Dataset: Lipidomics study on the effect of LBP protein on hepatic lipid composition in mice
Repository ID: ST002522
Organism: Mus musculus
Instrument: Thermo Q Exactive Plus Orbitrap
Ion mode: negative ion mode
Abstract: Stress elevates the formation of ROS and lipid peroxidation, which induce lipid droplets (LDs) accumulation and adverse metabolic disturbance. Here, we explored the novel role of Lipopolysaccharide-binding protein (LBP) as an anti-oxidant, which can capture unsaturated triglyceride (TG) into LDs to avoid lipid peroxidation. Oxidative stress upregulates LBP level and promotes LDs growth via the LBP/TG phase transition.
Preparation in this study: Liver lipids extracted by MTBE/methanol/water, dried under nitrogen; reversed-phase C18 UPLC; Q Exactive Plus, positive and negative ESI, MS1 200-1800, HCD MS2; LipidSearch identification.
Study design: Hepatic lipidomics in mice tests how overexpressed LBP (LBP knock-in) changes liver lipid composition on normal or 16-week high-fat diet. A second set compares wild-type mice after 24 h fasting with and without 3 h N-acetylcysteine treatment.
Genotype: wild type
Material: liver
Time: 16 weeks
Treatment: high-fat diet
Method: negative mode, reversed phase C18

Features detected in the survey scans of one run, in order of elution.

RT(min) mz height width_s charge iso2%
15.24 299.220 4.0e4 11 - -
15.26 452.845 1.1e5 193 - -
15.26 590.819 4.9e4 12 - -
15.26 760.837 3.9e4 23 - -
15.30 493.850 6.6e4 60 - -
15.30 513.376 5.3e4 177 - -
15.32 317.158 4.1e4 20 - -
15.32 295.153 3.9e4 25 - -
15.35 1421.939 2.7e5 8 1 44
15.35 1443.923 8.8e4 7 1 52
15.35 257.937 3.9e4 20 - -
15.37 586.685 1.1e5 25 - -
15.37 270.799 5.7e4 14 - -
15.37 331.174 3.8e4 18 - -
15.39 356.700 2.3e5 8 - -
15.39 448.636 1.3e5 9 - -
15.39 1595.881 7.6e4 5 1 81
15.39 214.952 5.9e4 59 - -
15.39 1599.884 5.0e4 5 - -
15.39 230.047 4.7e4 34 - -
15.39 203.939 4.2e4 30 - -
15.42 446.637 2.3e5 8 - -
15.42 264.765 1.9e5 8 - -
15.42 1605.914 1.8e5 7 1 53
15.42 252.776 1.7e5 52 - -
15.42 805.618 1.3e5 14 - -
15.42 254.773 1.3e5 15 - -
15.42 1527.894 1.0e5 7 1 92
15.42 1673.898 9.5e4 7 1 44
15.42 240.869 7.4e4 20 - -
15.42 279.855 6.9e4 121 - -
15.42 214.992 5.6e4 8 - -
15.42 272.796 5.5e4 26 - -
15.42 362.240 5.3e4 5 - -
15.42 512.163 5.2e4 9 - -
15.42 269.138 5.0e4 94 - -
15.42 257.817 4.8e4 9 - -
15.42 362.734 4.6e4 9 - -
15.42 502.134 4.6e4 20 - -
15.42 361.990 4.0e4 5 - -
15.44 270.214 8.2e4 16 - -
15.44 1554.909 5.3e4 7 1 -
15.44 469.018 5.2e4 95 - -
15.44 334.136 4.8e4 50 - -
15.44 218.815 4.6e4 37 - -
15.44 379.080 4.4e4 20 - -
15.44 237.869 4.1e4 22 - -
15.44 245.101 3.8e4 5 - -
15.46 289.883 5.1e4 37 - -
15.48 215.024 6.4e4 72 - -
15.48 275.112 4.8e4 38 - -
15.48 249.148 4.3e4 64 - -
15.48 229.179 4.3e4 27 - -
15.48 282.250 4.0e4 45 - -
15.51 413.887 4.3e4 18 - -
15.51 295.189 3.9e4 27 - -
15.53 1495.952 1.1e5 7 1 78
15.53 718.852 4.6e4 33 - -
15.53 576.859 4.5e4 16 - -
15.55 238.930 2.3e5 101 - -
15.55 804.569 1.0e5 5 - -
15.55 370.884 4.7e4 18 - -
15.55 692.851 4.3e4 55 - -
15.57 476.794 4.9e4 69 - -
15.57 662.829 4.4e4 10 - -
15.57 408.807 4.1e4 87 - -
15.57 605.884 4.0e4 15 - -
15.60 520.833 9.1e4 18 - -
15.60 498.912 6.0e4 49 - -
15.60 214.949 5.8e4 25 - -
15.60 704.810 4.7e4 12 - -
15.60 562.820 4.4e4 14 - -
15.62 656.809 5.8e4 45 - -
15.64 526.850 4.3e4 14 - -
15.64 522.831 4.1e4 25 - -
15.64 792.853 4.0e4 11 - -
15.67 503.878 1.3e5 82 - -
15.67 636.823 6.5e4 15 - -
15.67 411.878 5.0e4 71 - -
15.67 256.234 4.2e4 23 - -
15.67 648.850 4.2e4 44 - -
15.67 426.846 4.0e4 14 - -
15.71 1423.956 1.7e5 10 1 54
15.71 216.005 1.5e5 83 - -
15.71 1445.935 7.4e4 5 1 -
15.71 393.891 4.3e4 46 - -
15.73 404.926 3.9e4 30 - -
15.73 223.132 3.8e4 6 - -
15.76 1539.940 2.7e5 8 1 42
15.76 446.637 2.0e5 7 - -
15.76 356.700 1.7e5 7 - -
15.76 1607.930 1.4e5 7 1 -
15.76 763.572 1.1e5 12 1 -
15.76 1529.909 7.2e4 7 1 94
15.76 845.478 5.8e4 35 1 -
15.76 298.853 5.4e4 69 - -
15.76 303.143 5.1e4 91 - -
15.76 1676.916 5.0e4 8 - -
15.76 217.996 4.3e4 59 - -
15.76 203.091 3.9e4 109 - -
15.76 499.326 3.8e4 42 - -
15.78 448.636 1.3e5 7 - -
15.78 887.525 1.3e5 11 1 -
15.78 850.611 8.5e4 6 - -
15.78 1565.955 6.9e4 6 - -
15.78 579.238 4.5e4 65 - -
15.78 374.830 4.5e4 93 - -
15.78 380.269 4.1e4 57 - -
15.80 1497.968 1.2e5 10 1 59
15.80 253.143 4.4e4 59 - -
15.80 215.067 4.4e4 19 - -
15.85 416.844 4.0e4 30 - -
15.87 672.855 6.0e4 49 - -
15.87 225.148 4.1e4 98 - -
15.89 494.833 5.9e4 23 - -
15.89 639.853 4.0e4 27 - -
15.92 214.951 5.5e4 44 - -
15.92 248.885 3.9e4 53 - -
15.94 330.865 6.5e4 86 - -
15.94 230.047 5.2e4 35 - -
15.94 475.883 4.8e4 11 - -
15.94 317.963 3.8e4 22 - -
15.98 410.862 5.2e4 34 - -
16.00 257.937 3.8e4 26 - -
16.03 1225.506 1.0e5 6 - -
16.03 362.734 6.0e4 33 - -
16.03 281.851 5.5e4 16 - -
16.03 284.193 4.1e4 12 - -
16.05 1473.969 2.5e5 8 1 51
16.05 1425.971 1.3e5 7 1 47
16.05 1541.952 8.7e4 6 1 -
16.07 1478.000 2.2e5 8 1 39
16.07 1499.980 7.7e4 8 1 -
16.07 262.136 4.7e4 91 - -
16.07 322.891 4.7e4 23 - -
16.07 227.163 4.4e4 161 - -
16.10 456.810 4.1e4 18 - -
16.10 218.815 3.9e4 11 - -
16.12 434.859 6.9e4 18 - -
16.12 391.894 5.5e4 69 - -
16.12 782.826 4.9e4 50 - -
16.12 792.855 3.8e4 20 - -
16.14 209.080 4.6e4 27 - -
16.14 939.625 4.1e4 34 - -
16.16 214.992 4.8e4 8 - -
16.16 256.861 4.0e4 35 - -
16.19 364.875 1.0e5 42 - -
16.19 458.864 5.8e4 38 - -
16.19 215.027 4.2e4 9 - -
16.21 488.890 4.6e4 82 - -
16.21 481.873 3.9e4 18 - -
16.23 267.846 4.0e4 9 - -
16.23 264.932 3.8e4 22 - -
16.25 215.067 4.9e4 9 - -
16.25 540.817 4.1e4 19 - -
16.28 324.848 4.5e4 37 - -
16.28 704.810 4.0e4 35 - -
16.30 502.846 6.8e4 48 - -
16.30 215.024 6.6e4 18 - -
16.30 552.116 4.4e4 33 - -
16.30 284.193 3.8e4 14 - -
16.32 805.619 1.9e5 26 1 33
16.32 1427.985 1.1e5 6 1 -
16.32 1401.966 6.2e4 7 1 -
16.32 662.828 5.6e4 24 - -
16.32 231.916 4.5e4 16 - -
16.32 408.808 3.8e4 23 - -
16.34 636.823 5.2e4 73 - -
16.34 795.590 4.9e4 39 - -
16.37 216.005 1.4e5 14 - -
16.37 265.949 4.6e4 95 - -
16.37 253.106 3.8e4 39 - -
16.39 459.881 4.8e4 58 - -
16.41 511.849 7.2e4 76 - -
16.41 376.828 4.0e4 20 - -
16.41 656.808 3.8e4 11 - -
16.46 700.477 4.3e4 37 - -
16.48 439.885 2.1e5 101 - -
16.50 214.950 6.0e4 57 - -
16.50 207.101 4.2e4 152 - -
16.50 327.252 3.8e4 20 - -
16.53 344.133 1.0e5 15 - -
16.53 575.860 4.5e4 79 - -
16.55 588.688 2.2e5 27 - -
16.55 500.823 9.4e4 14 - -
16.55 491.356 9.3e4 46 1 -
16.55 455.099 7.9e4 114 - -
16.55 1403.982 6.7e4 7 - -
16.55 523.086 5.4e4 162 - -
16.55 431.226 4.3e4 19 - -
16.55 566.833 4.0e4 15 - -
16.57 572.174 4.9e4 141 - -
16.57 282.250 4.6e4 27 - -
16.57 270.799 3.8e4 22 - -
16.59 493.849 5.4e4 106 - -
16.62 656.808 4.7e4 7 - -
16.62 490.820 4.3e4 12 - -
16.64 432.862 9.7e4 60 - -
16.64 500.849 9.5e4 80 - -
16.64 313.863 7.6e4 65 - -
16.64 388.823 6.5e4 120 - -
16.64 214.953 5.1e4 20 - -
16.64 433.834 4.0e4 9 - -
16.64 259.117 4.0e4 27 - -
16.66 537.094 4.4e4 16 - -
16.66 504.131 4.3e4 34 - -
16.66 561.836 3.9e4 8 - -
16.66 497.844 3.9e4 34 - -
16.69 272.833 5.8e4 148 - -
16.71 366.872 5.7e4 54 - -
16.71 413.886 4.9e4 71 - -
16.73 375.875 1.1e5 75 - -
16.73 469.107 8.3e4 46 - -
16.73 527.868 4.7e4 76 - -
16.73 200.938 4.0e4 71 - -
16.75 275.148 5.6e4 122 - -
16.75 267.122 4.1e4 26 - -
16.75 336.892 3.9e4 16 - -
16.77 236.927 4.6e4 26 - -
16.77 429.148 4.1e4 25 - -
16.80 257.210 4.7e4 60 - -
16.80 295.189 4.1e4 68 - -
16.82 327.252 4.3e4 42 - -
16.82 205.070 3.8e4 14 - -
16.84 207.868 5.3e4 34 - -
16.84 326.863 4.7e4 22 - -
16.84 307.854 4.6e4 18 - -
16.87 256.861 5.2e4 12 - -
16.87 232.913 4.8e4 11 - -
16.87 209.116 3.9e4 72 - -
16.89 443.862 1.0e5 12 - -
16.89 298.885 9.3e4 12 - -
16.89 366.872 6.6e4 10 - -
16.89 317.828 6.4e4 14 - -
16.89 588.820 4.8e4 11 - -
16.89 666.836 4.2e4 10 - -
16.91 588.894 1.5e5 14 - -
16.91 578.866 1.3e5 14 - -
16.91 520.833 6.2e4 12 - -
16.91 388.823 5.7e4 11 - -
16.91 429.857 5.6e4 12 - -
16.91 537.094 4.3e4 10 - -
16.91 459.881 4.2e4 8 - -
16.94 646.852 6.6e4 11 - -
16.94 228.901 5.6e4 12 - -
16.94 653.459 5.6e4 33 - -
16.94 323.907 4.7e4 8 - -
16.94 549.860 4.4e4 7 - -
16.94 365.883 4.4e4 11 - -
16.94 714.840 3.9e4 8 - -
16.94 253.807 3.9e4 10 - -
16.94 580.862 3.9e4 8 - -
16.94 459.078 3.8e4 8 - -
16.96 254.773 8.6e4 12 - -
16.96 504.131 5.5e4 11 - -
16.96 453.938 5.2e4 24 - -
16.96 511.849 5.1e4 11 - -
16.96 361.870 4.9e4 11 - -
16.96 267.846 4.3e4 37 - -
16.98 252.776 1.3e5 14 - -
16.98 296.888 1.0e5 14 - -
16.98 298.852 6.7e4 11 - -
16.98 552.117 4.5e4 10 - -
16.98 381.823 4.3e4 12 - -
16.98 230.898 3.9e4 10 - -
17.00 425.862 7.6e4 14 - -
17.00 458.864 4.5e4 14 - -
17.03 214.143 5.3e4 125 - -
17.03 323.184 4.3e4 67 - -
17.05 209.925 4.6e4 140 - -
17.05 300.918 4.3e4 41 - -
17.05 253.106 3.9e4 23 - -
17.05 214.013 3.8e4 131 - -
17.07 361.161 1.9e5 7 - -
17.07 216.005 1.7e5 37 - -
17.07 229.872 1.6e5 140 - -
17.07 214.998 1.4e5 131 - -
17.07 225.958 7.5e4 76 - -
17.07 215.024 7.4e4 44 - -
17.07 281.174 5.8e4 113 - -
17.07 266.019 4.7e4 56 - -
17.07 316.034 4.6e4 30 - -
17.07 223.132 4.2e4 102 - -
17.07 253.953 4.0e4 14 - -
17.09 239.901 2.6e5 59 - -
17.09 231.003 6.6e4 9 - -
17.09 257.101 6.6e4 16 - -
17.09 213.148 6.4e4 273 - -
17.09 214.952 6.3e4 24 - -
17.09 215.067 5.7e4 34 - -
17.09 268.005 5.3e4 11 - -
17.09 364.730 4.7e4 9 - -
17.09 324.252 4.5e4 53 - -
17.09 223.096 3.8e4 56 - -
17.12 214.992 6.6e4 79 - -
17.12 279.231 4.5e4 8 - -
17.12 253.179 4.3e4 35 - -
17.12 691.533 4.2e4 16 - -
17.14 877.658 1.4e5 35 - -
17.14 587.686 8.5e4 26 - -
17.14 283.776 6.0e4 10 - -
17.14 207.868 4.4e4 7 - -
17.14 376.888 3.8e4 38 - -
17.16 446.903 1.3e5 12 - -
17.16 582.877 5.9e4 10 - -
17.16 879.659 5.8e4 54 - -
17.16 299.184 5.1e4 221 - -
17.16 313.878 4.1e4 8 - -
17.18 374.904 2.2e5 12 - -
17.18 238.930 1.9e5 14 - -
17.18 298.885 9.0e4 11 - -
17.18 425.862 6.7e4 11 - -
17.18 504.861 6.6e4 10 - -
17.18 656.881 6.5e4 8 - -
17.18 333.936 6.0e4 10 - -
17.18 413.886 5.4e4 12 - -
17.18 484.831 4.7e4 20 - -
17.18 262.805 4.4e4 7 - -
17.18 552.116 4.4e4 10 - -
17.18 286.859 4.2e4 29 - -
17.18 453.938 3.8e4 11 - -
17.21 520.907 2.1e5 12 - -
17.21 308.914 1.0e5 15 - -
17.21 398.852 6.0e4 10 - -
17.21 434.859 6.0e4 10 - -
17.21 452.846 4.8e4 10 - -
17.21 588.821 4.5e4 7 - -
17.21 392.835 4.4e4 8 - -
17.21 325.236 4.2e4 31 - -
17.21 724.869 3.9e4 6 - -
17.21 469.018 3.8e4 10 - -
17.23 252.776 1.4e5 11 - -
17.23 878.660 1.0e5 14 - -
17.23 364.875 9.3e4 10 - -
17.23 443.862 8.3e4 10 - -
17.23 568.837 5.9e4 10 - -
17.23 394.850 5.8e4 10 - -
17.23 502.846 5.5e4 10 - -
17.23 401.923 5.3e4 10 - -
17.23 598.850 5.2e4 7 - -
17.23 537.094 4.6e4 8 - -
17.23 511.849 4.4e4 6 - -
17.23 226.799 4.0e4 16 - -
17.25 379.266 2.5e5 250 1 -
17.25 350.123 1.1e5 15 - -
17.25 578.865 9.6e4 10 - -
17.25 298.853 7.8e4 10 - -
17.25 432.862 7.7e4 10 - -
17.25 388.823 6.9e4 7 - -
17.25 469.107 6.6e4 11 - -
17.25 512.875 6.6e4 8 - -
17.25 646.853 5.8e4 8 - -
17.25 562.146 5.4e4 10 - -
17.25 288.857 5.0e4 11 - -
17.25 494.102 4.9e4 10 - -
17.25 272.833 4.5e4 37 - -
17.25 466.839 4.3e4 10 - -
17.25 256.861 4.2e4 11 - -
17.25 527.867 4.1e4 6 - -
17.28 439.885 2.2e5 15 - -
17.28 442.891 1.9e5 12 - -
17.28 323.104 1.2e5 15 - -
17.28 254.773 9.4e4 10 - -
17.28 315.831 8.4e4 14 - -
17.28 429.857 7.8e4 11 - -
17.28 530.862 7.6e4 10 - -
17.28 301.542 6.2e4 102 - -
17.28 391.894 4.8e4 7 - -
17.28 330.865 4.7e4 10 - -
17.28 420.838 4.6e4 11 - -
17.28 323.907 4.4e4 10 - -
17.28 230.898 4.2e4 11 - -
17.32 248.055 5.2e4 124 - -
17.32 253.953 4.8e4 12 - -
17.34 221.023 1.6e5 39 - -
17.34 299.958 9.2e4 19 - -
17.34 285.906 9.1e4 49 - -
17.34 364.731 6.1e4 5 - -
17.34 230.047 5.7e4 60 - -
17.34 227.163 4.8e4 45 - -
17.34 405.265 4.1e4 44 - -
17.34 203.091 4.1e4 42 - -
17.37 361.161 2.1e5 7 - -
17.37 377.270 2.1e5 179 - -
17.37 242.174 1.1e5 236 - -
17.37 362.734 8.9e4 5 - -
17.37 231.869 7.5e4 101 - -
17.37 669.454 7.2e4 8 - -
17.37 203.873 5.7e4 11 - -
17.37 262.136 5.1e4 53 - -
17.37 204.979 4.0e4 12 - -
17.39 205.024 5.7e4 39 - -
17.39 309.169 5.5e4 50 - -
17.39 275.112 4.7e4 27 - -
17.39 296.229 4.6e4 203 - -
17.39 259.034 4.0e4 9 - -
17.41 333.936 6.5e4 9 - -
17.43 520.907 1.9e5 12 - -
17.43 216.005 1.7e5 31 - -
17.43 368.887 7.1e4 15 - -
